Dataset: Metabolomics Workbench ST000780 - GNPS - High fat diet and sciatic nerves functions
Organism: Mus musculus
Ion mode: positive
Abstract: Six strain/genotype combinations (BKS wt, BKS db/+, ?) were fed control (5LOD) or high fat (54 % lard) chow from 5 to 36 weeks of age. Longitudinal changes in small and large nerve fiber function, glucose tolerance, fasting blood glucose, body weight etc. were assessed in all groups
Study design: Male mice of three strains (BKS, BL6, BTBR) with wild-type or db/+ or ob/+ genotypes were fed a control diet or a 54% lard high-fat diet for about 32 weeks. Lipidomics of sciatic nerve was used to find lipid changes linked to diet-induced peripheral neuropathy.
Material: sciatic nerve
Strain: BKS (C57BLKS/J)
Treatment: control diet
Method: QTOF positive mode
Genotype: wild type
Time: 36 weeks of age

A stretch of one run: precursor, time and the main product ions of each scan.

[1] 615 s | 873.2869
237.222;2 / 263.238;6 / 265.254;3 / 337.275;2 / 339.291;3 / 573.485;86 / 574.491;28 / 575.500;100 / 576.505;33 / 577.517;6 / 599.502;38 / 600.507;13 / 601.516;87 / 602.522;29 / 603.533;3 / 837.730;3 / 855.741;23 / 856.744;14

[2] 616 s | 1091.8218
195.036;15 / 237.084;100 / 264.269;2 / 629.642;2 / 646.652;3 / 647.649;6 / 878.716;4 / 878.743;4 / 1073.944;96 / 1091.812;14

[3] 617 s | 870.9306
184.073;69 / 549.480;16 / 571.471;47 / 573.485;100 / 575.503;42 / 577.514;6 / 597.483;19 / 599.499;87 / 601.522;16 / 603.536;29 / 685.607;6 / 835.706;8 / 853.726;50 / 855.753;5

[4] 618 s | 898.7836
135.117;2 / 245.226;6 / 247.241;2 / 261.221;7 / 263.237;14 / 265.252;7 / 319.263;4 / 337.273;10 / 339.289;11 / 525.463;4 / 543.474;3 / 573.484;3 / 575.500;3 / 597.583;3 / 599.497;99 / 600.530;3 / 601.104;6 / 601.511;98 / 602.551;6 / 602.575;2 / 602.916;6 / 603.122;8 / 603.316;5 / 603.527;29 / 615.515;3 / 617.510;4 / 627.531;6 / 769.634;3 / 783.655;2 / 863.742;20 / 881.749;100 / 895.899;10 / 898.775;60

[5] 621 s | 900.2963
263.236;3 / 339.289;2 / 576.502;2 / 599.502;35 / 600.505;80 / 601.515;66 / 602.520;100 / 603.526;34 / 604.537;15 / 605.539;4 / 864.752;4 / 882.761;33 / 883.765;19

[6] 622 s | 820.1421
133.090;2 / 184.075;6 / 185.079;3 / 239.245;3 / 263.233;2 / 521.430;4 / 521.446;8 / 521.478;4 / 522.469;6 / 523.468;24 / 547.470;45 / 547.491;10 / 548.472;9 / 548.487;17 / 548.511;5 / 549.487;100 / 551.507;8 / 575.503;38 / 575.524;7 / 577.501;12 / 634.587;7 / 760.566;4 / 802.793;8

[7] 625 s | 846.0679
184.073;100 / 185.085;20 / 237.228;20 / 339.296;9 / 547.469;37 / 549.478;29 / 573.481;29 / 574.497;31 / 575.507;44 / 577.518;6 / 660.606;12 / 661.577;21 / 661.609;57 / 827.671;3 / 827.723;5 / 827.748;10 / 828.692;7 / 828.718;3 / 828.806;13 / 829.724;43

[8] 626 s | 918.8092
59.063;3 / 88.077;9 / 575.499;2 / 576.504;1 / 577.516;1 / 601.510;1 / 603.528;1 / 612.890;2 / 613.889;22 / 614.892;6 / 857.758;1 / 858.753;1 / 874.792;1 / 915.856;1 / 918.811;100

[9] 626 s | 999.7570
116.971;5 / 195.036;100 / 575.488;2 / 575.510;4 / 879.722;2 / 939.746;13 / 940.755;3 / 982.662;3 / 982.689;5 / 999.753;83

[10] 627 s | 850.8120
549.486;18 / 550.489;52 / 551.493;57 / 552.505;24 / 553.508;24 / 575.502;26 / 576.505;83 / 577.508;100 / 578.520;45 / 579.524;52 / 604.536;7 / 605.539;11 / 833.743;7 / 848.044;3

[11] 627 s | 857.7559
313.275;1 / 339.289;1 / 527.485;1 / 545.486;1 / 549.478;1 / 550.481;2 / 551.492;2 / 552.502;1 / 553.504;1 / 560.510;1 / 573.482;1 / 575.501;12 / 576.503;2 / 577.514;6 / 578.518;1 / 579.523;2 / 601.514;14 / 603.532;5 / 605.538;1 / 759.678;1 / 839.746;5 / 854.973;1 / 857.754;100

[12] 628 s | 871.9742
184.073;100 / 185.078;12 / 572.468;4 / 573.475;8 / 573.500;7 / 574.482;16 / 575.492;8 / 575.513;7 / 599.499;19 / 600.487;4 / 600.504;11 / 601.508;15 / 603.540;4 / 604.525;6 / 608.484;5 / 687.615;14 / 813.689;5 / 854.724;16 / 868.881;11

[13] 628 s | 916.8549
59.063;100 / 60.067;5 / 611.877;25 / 612.882;80 / 613.887;41 / 614.890;4 / 913.877;9

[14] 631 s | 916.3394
59.063;5 / 602.523;1 / 610.872;4 / 611.878;52 / 612.884;47 / 613.890;17 / 614.896;2 / 616.532;1 / 618.548;1 / 905.753;2 / 916.339;100

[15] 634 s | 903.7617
59.063;2 / 265.251;2 / 601.517;14 / 602.522;49 / 603.527;98 / 604.532;100 / 605.541;44 / 606.544;34 / 868.777;3 / 886.784;25 / 900.912;3

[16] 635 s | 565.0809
116.969;3 / 195.037;27 / 268.951;3 / 310.997;6 / 329.008;16 / 353.043;4 / 371.056;100 / 565.085;7

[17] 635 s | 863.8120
265.254;2 / 549.485;6 / 550.489;12 / 551.501;4 / 562.491;3 / 563.503;53 / 564.505;100 / 565.520;8 / 566.520;17 / 575.501;18 / 576.506;34 / 577.517;29 / 578.522;60 / 589.519;40 / 590.522;87 / 591.536;12 / 592.537;27 / 603.533;13 / 604.537;30 / 617.549;2 / 618.551;4 / 846.757;8 / 861.033;2

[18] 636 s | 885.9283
135.117;3 / 239.239;10 / 247.243;9 / 265.253;19 / 313.274;10 / 339.290;12 / 549.482;8 / 549.499;4 / 575.500;31 / 576.518;4 / 577.366;4 / 577.514;83 / 578.527;18 / 578.555;5 / 578.889;10 / 579.091;13 / 579.281;10 / 579.457;6 / 579.515;6 / 588.533;7 / 588.555;3 / 600.513;5 / 601.504;5 / 601.613;4 / 601.666;3 / 602.525;10 / 603.529;100 / 605.141;4 / 605.542;39 / 607.557;3 / 631.557;5 / 859.743;4 / 859.771;4 / 868.763;7 / 876.759;5 / 876.801;11

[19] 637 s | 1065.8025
184.073;1 / 195.035;56 / 577.517;4 / 603.531;1 / 653.542;1 / 829.719;1 / 851.770;2 / 851.796;3 / 870.679;1 / 871.675;5 / 871.717;7 / 876.814;4 / 877.808;4 / 877.830;1 / 881.720;2 / 881.755;7 / 882.758;3 / 907.775;31 / 1031.785;1 / 1065.788;100

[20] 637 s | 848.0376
86.100;2 / 95.086;3 / 184.070;22 / 185.082;2 / 305.129;6 / 353.295;6 / 547.470;35 / 547.511;12 / 548.470;34 / 549.485;25 / 550.467;6 / 550.493;51 / 573.482;22 / 574.494;45 / 575.497;30 / 575.514;42 / 576.504;100 / 602.523;15 / 662.601;16 / 662.618;25 / 830.711;11 / 830.740;2

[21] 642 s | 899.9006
184.074;13 / 185.075;4 / 237.083;4 / 599.500;28 / 600.506;69 / 600.594;5 / 601.521;48 / 602.520;100 / 603.535;7 / 604.529;4 / 617.551;3 / 628.528;6 / 864.762;4 / 882.757;43 / 882.817;4 / 896.877;5

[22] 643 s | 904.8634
265.254;5 / 266.257;4 / 339.290;3 / 340.294;3 / 575.500;2 / 576.505;6 / 577.509;6 / 601.517;5 / 602.521;15 / 603.530;60 / 604.534;100 / 605.537;95 / 606.555;17 / 607.553;17 / 630.552;4 / 631.556;6 / 632.568;3 / 633.571;4 / 869.783;3 / 887.794;24 / 901.916;5

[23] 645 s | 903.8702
247.243;2 / 265.254;7 / 266.257;4 / 339.290;5 / 340.294;3 / 575.502;6 / 576.505;10 / 578.521;3 / 601.517;16 / 602.521;28 / 603.529;93 / 604.533;100 / 605.555;21 / 605.937;2 / 606.146;9 / 606.339;3 / 606.547;26 / 629.548;4 / 630.552;9 / 631.563;3 / 632.567;6 / 868.778;4 / 886.789;30 / 900.917;6

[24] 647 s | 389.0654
116.969;27 / 134.979;5 / 195.037;100 / 371.055;18 / 389.067;6

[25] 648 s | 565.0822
116.969;3 / 195.036;26 / 268.952;3 / 310.997;5 / 329.009;14 / 353.044;3 / 371.054;100 / 565.079;8

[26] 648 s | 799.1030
217.018;63 / 393.036;3 / 411.046;100 / 524.469;4 / 525.482;4 / 553.507;3 / 587.059;5 / 605.072;30 / 799.104;16

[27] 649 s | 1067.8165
116.969;5 / 184.075;5 / 195.036;100 / 237.085;4 / 683.595;2 / 872.714;6 / 873.707;56 / 879.800;2 / 879.830;2 / 909.781;25

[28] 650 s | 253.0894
59.064;47 / 88.938;3 / 114.952;3 / 116.969;79 / 134.980;6 / 152.990;3 / 195.037;100 / 253.091;9

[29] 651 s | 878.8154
239.238;4 / 265.253;5 / 267.268;3 / 313.274;2 / 341.305;2 / 549.486;11 / 551.501;29 / 575.668;3 / 577.514;94 / 578.525;3 / 579.529;82 / 603.611;3 / 605.545;100 / 607.159;2 / 607.558;11 / 633.580;5 / 861.786;8 / 875.994;6 / 878.808;57

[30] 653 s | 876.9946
575.504;6 / 576.505;4 / 577.518;100 / 579.532;3 / 603.534;62 / 605.543;5 / 859.774;4

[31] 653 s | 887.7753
184.074;7 / 339.287;2 / 538.529;3 / 561.524;2 / 564.541;5 / 574.500;2 / 575.500;3 / 577.515;7 / 587.538;26 / 588.542;52 / 589.557;49 / 590.559;100 / 591.573;4 / 592.554;3 / 592.573;6 / 599.498;2 / 600.507;7 / 601.516;6 / 602.523;15 / 603.533;21 / 605.549;35 / 616.578;6 / 631.566;7 / 869.752;2 / 870.798;42 / 884.908;3

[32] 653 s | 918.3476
265.254;3 / 339.291;2 / 575.499;5 / 577.516;10 / 591.538;6 / 601.522;3 / 602.515;2 / 603.529;43 / 604.536;12 / 605.543;17 / 607.551;5 / 612.883;7 / 613.889;89 / 614.895;9 / 617.551;10 / 618.551;19 / 619.563;62 / 620.568;4 / 631.562;16 / 633.581;5 / 901.818;3 / 918.350;100

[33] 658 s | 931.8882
265.253;3 / 574.486;2 / 575.503;2 / 576.505;4 / 601.518;16 / 602.521;28 / 603.533;42 / 604.536;67 / 606.550;2 / 629.547;4 / 630.552;9 / 631.564;66 / 632.566;100 / 633.582;16 / 634.584;32 / 658.585;3 / 660.598;5 / 896.812;2 / 914.822;19 / 928.844;4

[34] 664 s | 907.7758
265.253;2 / 549.488;3 / 550.492;4 / 551.504;3 / 552.505;5 / 577.518;51 / 578.522;81 / 579.534;8 / 580.538;14 / 605.550;49 / 606.553;88 / 607.566;54 / 608.568;93 / 633.581;50 / 634.585;100 / 636.599;4 / 662.618;3 / 890.821;5 / 904.940;5

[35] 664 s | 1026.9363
59.063;2 / 83.096;1 / 100.113;5 / 111.097;2 / 195.037;8 / 196.037;1 / 534.854;1 / 634.939;2 / 790.870;14 / 868.776;3 / 882.736;1 / 886.790;3 / 938.850;1 / 966.776;4 / 1026.925;100

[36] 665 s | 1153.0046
195.036;1 / 237.083;7 / 238.088;1 / 261.219;1 / 339.290;1 / 571.475;2 / 573.486;6 / 575.500;7 / 577.519;2 / 597.484;2 / 599.501;12 / 601.516;13 / 603.533;5 / 835.708;1 / 853.723;27 / 855.739;15 / 857.758;1 / 863.749;1 / 879.740;13 / 881.754;20 / 938.826;1 / 958.816;1 / 985.748;5 / 1003.770;1 / 1057.759;3 / 1075.766;1 / 1087.801;3 / 1117.830;1 / 1117.861;2 / 1135.872;1 / 1135.983;3 / 1153.005;100

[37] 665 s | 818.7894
184.073;19 / 185.079;1 / 186.079;2 / 263.233;1 / 311.259;1 / 339.289;2 / 392.295;1 / 393.047;1 / 519.434;4 / 519.511;25 / 521.435;1 / 521.458;5 / 521.526;33 / 533.524;6 / 545.450;2 / 545.529;15 / 547.471;36 / 547.544;49 / 549.479;1 / 559.546;2 / 561.556;2 / 573.486;6 / 573.561;11 / 575.502;7 / 575.564;6 / 601.515;1 / 633.579;31 / 677.634;2 / 703.654;11 / 703.692;1 / 760.536;1 / 760.584;24 / 783.653;2 / 801.686;3 / 801.773;4 / 818.792;100

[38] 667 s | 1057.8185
116.965;5 / 195.035;93 / 196.038;2 / 863.773;3 / 912.808;6 / 937.779;5 / 937.813;3 / 939.842;4 / 963.840;5 / 969.900;3 / 975.823;4 / 975.851;2 / 989.844;6 / 997.825;8 / 1040.938;2 / 1040.983;6 / 1041.043;3 / 1057.827;100

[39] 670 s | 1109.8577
116.968;5 / 195.036;100 / 871.767;2 / 873.714;3 / 873.766;2 / 963.841;3 / 1109.868;68

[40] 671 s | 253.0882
59.063;46 / 88.938;3 / 114.953;3 / 116.969;77 / 134.978;7 / 152.990;3 / 195.037;100 / 253.089;11
